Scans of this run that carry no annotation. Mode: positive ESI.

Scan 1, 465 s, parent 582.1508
strong (>30%): 396.0763 546.1160 510.1070 468.0861 462.1055 486.1132 564.1644 312.0691 366.0607 546.1474 311.0505 408.0782 438.0762 444.1104 498.1057 414.0994 324.0715
medium (5-30%): 371.0753

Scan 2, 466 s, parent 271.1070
strong (>30%): 198.0900
medium (5-30%): 249.0934 170.0982 156.0808 128.0617 144.0803 168.0826 128.0482 154.0658 180.0842 130.0670
weak (<5%): 129.0679 223.1052 167.0692 165.0631 155.0741 183.0731 135.0457

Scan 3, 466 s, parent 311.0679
strong (>30%): 267.0767 211.0203 209.0051
medium (5-30%): 311.0699 237.0304 247.0449 229.0240 265.0457 140.0038 125.0800 207.0255 193.1373 153.9990 140.9883 211.1460 191.0044 77.0453 170.9982

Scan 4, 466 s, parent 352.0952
strong (>30%): 267.0788 311.0669 211.0152
medium (5-30%): 209.0000 136.0760 265.0608 126.0031 153.9924 237.0332 123.9862 209.0327
weak (<5%): 265.0740 70.0666 235.0125 91.0538 193.1335 181.0030 136.0670

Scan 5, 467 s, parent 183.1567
strong (>30%): 56.9440 97.9665
medium (5-30%): 77.0383 55.9362 115.0523 167.0634 98.9860 70.0671 105.0302 141.9585 138.1214 51.9426 153.1340 67.0592 100.9281 141.0585 72.9414 115.0591

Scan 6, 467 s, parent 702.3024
strong (>30%): 492.1793
medium (5-30%): 702.3019 377.1223 474.2021 492.0257 201.1209 372.0788 496.0879 578.1506 167.0124 266.1208 345.0752 685.2723 250.0517 492.0757
weak (<5%): 208.0942 302.1348 282.0132

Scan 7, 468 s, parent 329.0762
strong (>30%): 98.9844 209.0016 70.0667 267.0696 209.0711 116.0700 71.0717
medium (5-30%): 211.0188 125.9939 190.9595 271.1275 72.0866 182.0849 311.0705 135.0448 212.1458 210.0073 183.1467

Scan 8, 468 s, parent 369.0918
strong (>30%): 253.9973 209.0009 210.0090
medium (5-30%): 267.0796 211.1403 166.9778 252.9984 125.0721 275.1086 249.0837 181.0110 169.9898 328.0500 315.0757 311.0605 136.0652 241.0768 224.9990

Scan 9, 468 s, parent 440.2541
strong (>30%): 335.1826 249.0936 211.1488
medium (5-30%): 70.0691 344.1939 152.0533 239.1207 183.1525

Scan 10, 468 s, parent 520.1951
strong (>30%): 310.0634 310.1786 474.2216 267.0826 520.1979
medium (5-30%): 474.2058 266.0910 183.1066 264.0535 474.1848 207.0330 70.0673 152.0646 236.0373 407.2002 167.1246 314.1383 269.0725

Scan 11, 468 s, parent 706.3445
strong (>30%): 285.0689 496.2158 495.2161 249.0898 496.1890 286.0645 460.2173 459.2233 250.0972 495.1870
medium (5-30%): 460.2558 286.0739 250.0743 459.2459 303.0803 496.1591 342.1664 556.2166

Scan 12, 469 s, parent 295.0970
strong (>30%): 249.0901 84.9592 295.0949
medium (5-30%): 267.1090 193.0362 193.1343 163.0881 136.0083
weak (<5%): 98.9698 152.0698 249.1544 191.0083

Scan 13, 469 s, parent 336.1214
strong (>30%): 295.0959 249.0907
medium (5-30%): 84.9611 267.0983 313.1026 120.0782 238.0319
weak (<5%): 230.1125 193.0261 70.0660 250.0853 247.0804 290.1104 71.9539 292.1154 82.0702 248.3042 138.0200

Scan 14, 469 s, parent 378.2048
strong (>30%): 166.0844 314.2043 211.1438 215.1409 378.2076 247.1034 279.1363 197.1305
medium (5-30%): 155.1171 72.0829 295.0915 168.0674 261.1235 250.0909 183.1442 314.1108 314.1408 138.1271

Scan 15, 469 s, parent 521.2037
strong (>30%): 475.1987 311.0676 267.0788
medium (5-30%): 521.2068 211.0166 209.0007 493.2133 243.1748 419.1325
weak (<5%): 263.0475 237.0303 281.0514 139.9776 209.0397 193.1245 265.0628 165.1419 185.9862

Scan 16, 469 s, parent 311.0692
strong (>30%): 209.0043 211.0172 267.0716 267.0813 123.9868
medium (5-30%): 149.9551 153.9956 265.0585 125.0675 123.0439 211.0538 203.0351 86.0954 72.9398 181.0046 126.0002 149.0699 141.9931

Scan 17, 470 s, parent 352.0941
strong (>30%): 267.0781 311.0685 211.0140 208.9995
medium (5-30%): 265.0641 237.0322 123.9861 181.0031 263.0475 125.9998 125.0697 153.9916
weak (<5%): 136.0794 70.0680 227.0163 209.0370 120.0812 329.0771

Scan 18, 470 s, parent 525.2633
strong (>30%): 408.2240 323.1339 436.2163 200.1374
medium (5-30%): 525.2695 207.0990 209.0855 228.1314 181.0939 166.0847 183.1179 391.1836 507.2572 181.1065 208.0992 391.2004 507.2016 404.1312

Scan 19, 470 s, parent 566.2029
strong (>30%): 356.0613 253.9966 520.2017 474.1869 283.0732
medium (5-30%): 310.0596 475.1913 210.0066 226.0015 326.0891 264.0556 296.0906 265.0614 282.0609 418.1249 252.9882 311.0638 520.1703

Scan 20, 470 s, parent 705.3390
strong (>30%): 495.2024 285.0670 249.0900 459.2262
medium (5-30%): 705.3442
weak (<5%): 513.2225 303.0803 267.1027 513.1938 303.0660 494.2291 479.2070

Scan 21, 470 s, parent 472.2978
strong (>30%): 173.0925
medium (5-30%): 70.0675 282.1827 72.0829 272.1620 183.1133 86.0978 201.1250
weak (<5%): 173.1272 300.1905

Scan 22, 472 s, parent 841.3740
strong (>30%): 244.1287 598.2473 470.2152 823.3446 227.0989
medium (5-30%): 362.1759 470.2388 452.2189 570.2479 421.1641 390.1721 488.1423 570.2748 372.1514 156.0743 70.0679 136.0727 726.3530

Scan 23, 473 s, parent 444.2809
strong (>30%): 86.0981 147.0741 270.1765 341.2574 72.0836 369.2549 270.1653 195.1141 369.2101 256.1165
medium (5-30%): 282.0540 157.1339 197.1682 152.0809 256.1340 243.1335 400.1777 398.1870

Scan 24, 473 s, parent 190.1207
strong (>30%): 146.0908 161.1142 190.1181 131.0803 89.0350 103.0512 91.0530
medium (5-30%): 144.0753 132.0802 160.0746 77.0363 175.0983 160.1147 130.0611 120.0712 120.0805 72.9349
weak (<5%): 65.0398

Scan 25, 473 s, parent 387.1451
strong (>30%): 131.0013 177.0067 241.0834
medium (5-30%): 213.0822 84.0473 112.9927 258.1120 241.1174 130.0570 147.0717 130.0458 253.1254 250.0921 341.1138 82.9820 144.0378 135.0466 219.0900

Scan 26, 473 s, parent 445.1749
strong (>30%): 348.1433 147.0715 72.0851 235.0087 220.1147 363.0429
medium (5-30%): 302.1535 86.0946 231.0759 195.1135 341.0017 207.0322 324.9915 355.1652 342.2603 249.0754 101.0780

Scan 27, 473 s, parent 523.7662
strong (>30%): 209.0902 498.2608 339.2150 70.0678 86.1078 242.1474 226.1133 226.1302
medium (5-30%): 337.1570 101.0706 86.0954

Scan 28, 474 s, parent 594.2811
strong (>30%): 384.1437
medium (5-30%): 306.0999 585.3088 259.1120 576.2773 379.1355
weak (<5%): 211.0548

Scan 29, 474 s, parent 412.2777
strong (>30%): 197.1273 198.1299 170.1373 297.2016 70.0675 169.1332
medium (5-30%): 313.1952 296.1976 72.0829 216.1427 71.0696 215.1450 269.2035 116.0734 242.1511 86.0975 73.0860 210.0874

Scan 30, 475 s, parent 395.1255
strong (>30%): 395.1218
medium (5-30%): 349.1168 377.0982 185.1630 319.1076 186.1654 289.0895 377.1252 349.0996 234.1073 291.0709 86.0980 337.0883
weak (<5%): 337.0782 218.0894 273.0946 305.1582 377.1753

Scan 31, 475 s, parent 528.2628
strong (>30%): 203.0977
medium (5-30%): 444.2128 70.0649 464.1810 282.1023 280.1714 86.0986
weak (<5%): 184.0561 116.0727

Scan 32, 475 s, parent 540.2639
strong (>30%): 365.2136 209.0954 157.1317 540.2682 393.2203 320.2009
medium (5-30%): 191.0765 504.2087 185.1344 130.0458 510.2174 70.0659 215.1349 365.2493 334.1603 181.0966 393.1927 86.1026

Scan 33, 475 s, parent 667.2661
strong (>30%): 334.1382 166.0860 120.0807
medium (5-30%): 288.1317 649.2708 141.0688 177.1003 127.0378 223.1105 187.1024
weak (<5%): 621.2540

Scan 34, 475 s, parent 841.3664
strong (>30%): 244.1254 470.2134 598.2573 633.2723 227.1003 597.2626
medium (5-30%): 452.2188 470.2357 390.1620 469.2344 156.0765 597.3078 469.1855 136.0727 726.3092 147.0778 226.1218 199.1009

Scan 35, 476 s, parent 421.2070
strong (>30%): 263.1368 70.0666
medium (5-30%): 421.2077 403.2011 211.1386 162.0735 211.1539 120.0802
weak (<5%): 263.0954 256.1239 154.0754 60.0474 116.0736 190.0919 175.1190 244.1302 56.0530 86.0954

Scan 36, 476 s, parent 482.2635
strong (>30%): 482.2620
medium (5-30%): 173.0909
weak (<5%): 464.1296 70.0704 272.1615 213.1240 72.0825 57.0729 160.1121 464.2388

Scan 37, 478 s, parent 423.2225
strong (>30%): 116.0703 423.2208 181.0948 70.0674 215.1386 72.0841
medium (5-30%): 209.0911 280.1703 326.2096 229.1503 308.1602 213.1245 84.0469 55.0560 382.1423 262.1394 236.0635 229.1619

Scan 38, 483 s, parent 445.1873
strong (>30%): 445.1880 170.0470
medium (5-30%): 242.0654 214.0775 341.0073 373.1590 429.0790 348.1450 348.1571 373.1855 332.1154 124.0414 302.1490
weak (<5%): 84.0859 147.0620 332.0994 300.0716 70.0692

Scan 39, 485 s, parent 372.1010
strong (>30%): 267.9978 267.0065 356.0672 73.0481 282.0459 251.9596
medium (5-30%): 266.0292 195.1088 281.0412 340.0355 250.9680 251.9732 249.9845 260.0845 74.0486 178.0840 331.1102 275.1038

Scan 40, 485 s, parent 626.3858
strong (>30%): 626.3771 244.1277 312.2271 185.1646 315.1826 213.1559
medium (5-30%): 244.1377 141.1079 70.0673 608.2971 169.0928 284.1955 383.2451 383.2607 213.1706 279.1258 213.1201 328.2339

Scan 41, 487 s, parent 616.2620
strong (>30%): 354.1794 226.1176 376.1873 373.1840
medium (5-30%): 245.1146 599.2914 391.2039 338.1418 70.0661 279.1347 263.1450 292.1237 115.0851 208.1028 374.1701 166.0855 408.1722 243.1449

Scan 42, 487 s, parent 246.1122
strong (>30%): 210.0906 167.0737 165.0663 193.0882 208.0778
medium (5-30%): 182.0976 191.0752 209.0820 207.0682 180.0795 192.0783 154.0659 169.0565 141.0651 153.0657 181.0907 183.0665 180.0723

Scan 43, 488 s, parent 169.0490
strong (>30%): 81.0331 53.0394 109.0247
medium (5-30%): 70.0641 115.0537 51.0216 77.0370
weak (<5%): 54.0441

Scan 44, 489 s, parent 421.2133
strong (>30%): 70.0658 354.1750 227.1079 136.0724 226.1188
medium (5-30%): 130.0534 245.1121 209.0838 147.0796 244.1309 340.1838 181.0954 147.0730 91.0520 244.1155 217.1357 192.0892
weak (<5%): 86.0938

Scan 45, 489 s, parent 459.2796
strong (>30%): 147.1038 73.0672
medium (5-30%): 399.9572 339.1044 136.0757 307.1091 70.0686 55.0573 57.0363 253.0937
weak (<5%): 149.0807

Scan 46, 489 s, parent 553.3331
strong (>30%): 553.3271 244.1275 169.1326
medium (5-30%): 197.1281 357.2126 147.0749 70.0664 310.2087 227.1052 130.0471

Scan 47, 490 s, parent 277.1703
strong (>30%): 70.0666 169.1315 197.1293
medium (5-30%): 84.0452 56.0537 86.0997 235.1685
weak (<5%): 102.0469 69.0741 198.1380 68.0556

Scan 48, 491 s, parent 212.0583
strong (>30%): 97.9892 56.9691 81.9598
medium (5-30%): 71.9578 71.0681 122.0326 70.0699 98.0662 86.0950 79.0549 54.9911 168.0737
weak (<5%): 108.0146

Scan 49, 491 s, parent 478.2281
strong (>30%): 263.1380 478.2346 320.1528 386.1704 70.0642
medium (5-30%): 221.0861 213.0648 432.2072 155.0794 212.0607 159.0769 127.0842 219.0010 193.0509 183.0025 304.1006 169.0677 74.0644

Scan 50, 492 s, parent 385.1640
strong (>30%): 212.0595 385.1625 168.0712
medium (5-30%): 97.9921 297.1478 230.0713 166.0528
weak (<5%): 272.0746 126.0225 209.0906 341.1630 122.0298 124.0444 343.1411 70.0664 186.0784

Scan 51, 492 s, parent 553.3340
strong (>30%): 244.1292 553.3301
medium (5-30%): 197.1277 169.1334 357.2163 147.0763 70.0669 310.2091 227.0988 407.2678
weak (<5%): 130.0486 379.2699 310.2233 536.3000 226.1141 341.1552 379.1270 183.1443

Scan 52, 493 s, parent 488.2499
strong (>30%): 263.1403 226.1186 488.2432 70.0672
medium (5-30%): 198.1198 115.0851 166.0860 373.1842 471.2267 181.1005 120.0780
weak (<5%): 84.0470 260.1642 83.0644 110.0725 244.1211 217.1326 208.1055

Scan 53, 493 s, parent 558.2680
strong (>30%): 385.1659 212.0596
medium (5-30%): 168.0696 297.1501 230.0708 272.0791
weak (<5%): 343.1547 97.9926 341.1729

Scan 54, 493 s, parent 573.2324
strong (>30%): 310.1342 400.1273 241.0619
medium (5-30%): 313.1211 313.0858 242.0705 199.0526 267.0773 328.1443 269.0923 173.0005 199.0182 356.1374 269.1257 573.2294 282.1327 197.0397 268.1205

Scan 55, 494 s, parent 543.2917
strong (>30%): 370.1898 369.1951 196.0921 370.1722 197.1009
medium (5-30%): 507.1982 280.1938 370.1229 284.1924 525.2310 253.1274 214.0941 479.1898 525.2726 379.1229 212.1323 282.2020 235.1071

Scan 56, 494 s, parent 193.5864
strong (>30%): 97.9925
medium (5-30%): 81.9618 56.9689 86.0985 170.0471 168.0710 71.9544 96.9938 54.9879 108.0123
weak (<5%): 123.0098 166.0525 122.0249 81.0012 98.9984

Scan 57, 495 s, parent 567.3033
strong (>30%): 281.0206 436.1223
medium (5-30%): 394.1145 392.1250 265.0247 394.0949 191.0804 376.0770 395.1024 246.1361 263.0084 348.0999 235.0174 393.1477 350.1187 349.1132 359.1198 366.1113

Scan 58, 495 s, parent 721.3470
strong (>30%): 382.1761
medium (5-30%): 721.3463 548.2012 548.1697 375.1255 285.1164 300.0582 360.2055 381.2115
weak (<5%): 363.1847 235.0941 548.1494 377.0997 70.0659 259.0135 381.1922 378.1152 364.1737

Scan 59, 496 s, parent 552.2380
strong (>30%): 379.1332 552.2306 378.1266 421.1541
medium (5-30%): 379.1050 267.0971 136.0079 534.2530 296.0969 280.0287 396.1046 333.0934 241.0693
weak (<5%): 268.1071 266.0567 247.0362 181.1014 430.1401

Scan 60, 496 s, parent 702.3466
strong (>30%): 362.1688 363.1753
medium (5-30%): 702.3365 249.0796 250.0900 684.2911
weak (<5%): 231.0702 361.2031 529.1277 263.1275 684.3354 640.2111 613.1856 529.1846

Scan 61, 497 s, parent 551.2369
strong (>30%): 378.1328 551.2332
medium (5-30%): 247.0381 267.1071 420.1462
weak (<5%): 396.1428 533.2531 264.0691 219.0445 265.0473 267.0869 154.0490 378.1703 212.0546 205.0968 246.0563

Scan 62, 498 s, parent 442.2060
strong (>30%): 442.2101 282.1093 171.0894 244.1269 236.1024 144.0797
medium (5-30%): 70.0678 425.1681 237.0726 265.0933 264.0976 244.1082 154.0663 140.0387 125.0696 297.1465 130.0590 268.0559

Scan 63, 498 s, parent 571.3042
strong (>30%): 553.2786 398.1270 230.1295 517.2916 215.1359 517.2518 212.1327 553.1951 398.2628 387.2047
medium (5-30%): 312.1939 487.2559 86.0991 357.2126 70.0633 182.0824 181.0916 277.1840

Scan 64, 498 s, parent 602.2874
strong (>30%): 429.1392 265.0666 362.1766 265.0273 336.0384 370.0863 571.2493
medium (5-30%): 429.0954 428.0465 283.0789 121.0285 394.1671 70.0687 542.1953 429.1772 407.1539 379.1479 363.1754

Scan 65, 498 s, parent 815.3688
strong (>30%): 429.2081 815.3704 283.1396
medium (5-30%): 476.2492 412.1802 669.2850 576.3048 669.3112 172.1109 315.1207 101.0713 598.1621 429.1763
weak (<5%): 377.1500 120.0794 387.1574 130.0503 70.0631

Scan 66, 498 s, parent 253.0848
strong (>30%): 97.9903 212.0571 168.0758 166.0473
medium (5-30%): 81.9602 124.0490 126.0249 179.1202 151.1220 96.9969 168.0611 162.0221 91.0515 150.0172 130.8976 126.0526 124.0090 55.0587

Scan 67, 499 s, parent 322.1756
strong (>30%): 120.0810 166.0852 72.0826 223.1055
medium (5-30%): 177.1009 157.0988 55.0570 103.0532 129.1013
weak (<5%): 70.0728 132.0838 131.0473 57.0621 205.0940 107.0466 77.0358

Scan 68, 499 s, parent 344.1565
strong (>30%): 344.1548 326.1507
medium (5-30%): 162.1014 197.0813 212.0606 298.1280 151.0353 135.0707 196.0964 87.1022 326.1674 135.0842 133.0694 72.0842
weak (<5%): 134.0733 105.0672 86.0985 233.0408

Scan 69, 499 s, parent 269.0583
strong (>30%): 113.9617 124.0712 131.0007
medium (5-30%): 131.0835 165.0669 154.9849 141.9671 131.9729 70.9622 110.0669 65.0437
weak (<5%): 72.9333 72.9406

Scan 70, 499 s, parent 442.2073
strong (>30%): 282.1187 144.0801 442.2026 130.0458 236.1051 171.0887 424.1855
medium (5-30%): 237.0903 147.0815 282.0895 244.1195 402.1098 197.1007 186.1000 244.1357 227.1030 154.0662 282.0682

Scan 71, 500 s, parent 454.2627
strong (>30%): 226.1165 454.2621 339.1934 70.0681
medium (5-30%): 209.0991 339.2132 437.2539 86.0953 115.0858 198.1227 339.0581 336.1487 445.2446 101.0755 153.1116 229.1494 224.1310 214.1539

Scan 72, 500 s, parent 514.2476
strong (>30%): 514.2466
medium (5-30%): 187.1127 496.2327 415.1740 351.1565 244.1324 496.2694 229.1120 351.1764 190.0883 229.1200 245.1257 496.3056 181.0942 201.1247 86.0966 340.1921 72.0827

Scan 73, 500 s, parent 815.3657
strong (>30%): 429.2139 283.1425
medium (5-30%): 815.3686 798.3309 576.2951 412.1993 669.3275 558.2864 669.2927 669.3037 147.0803 315.1349 617.3740 576.2791
weak (<5%): 257.1160 797.3343 332.1694 302.1464

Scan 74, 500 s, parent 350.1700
strong (>30%): 120.0821 332.1564 216.0947 212.0555 70.0666 207.1184 116.0753 262.1113
medium (5-30%): 147.0709 99.0479 216.1109 190.1006 188.1030 242.0760

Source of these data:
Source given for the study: vinegar
Acquired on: Agilent 5977B,  TripleTOF5600
Sample: material: commercial vinegar
Data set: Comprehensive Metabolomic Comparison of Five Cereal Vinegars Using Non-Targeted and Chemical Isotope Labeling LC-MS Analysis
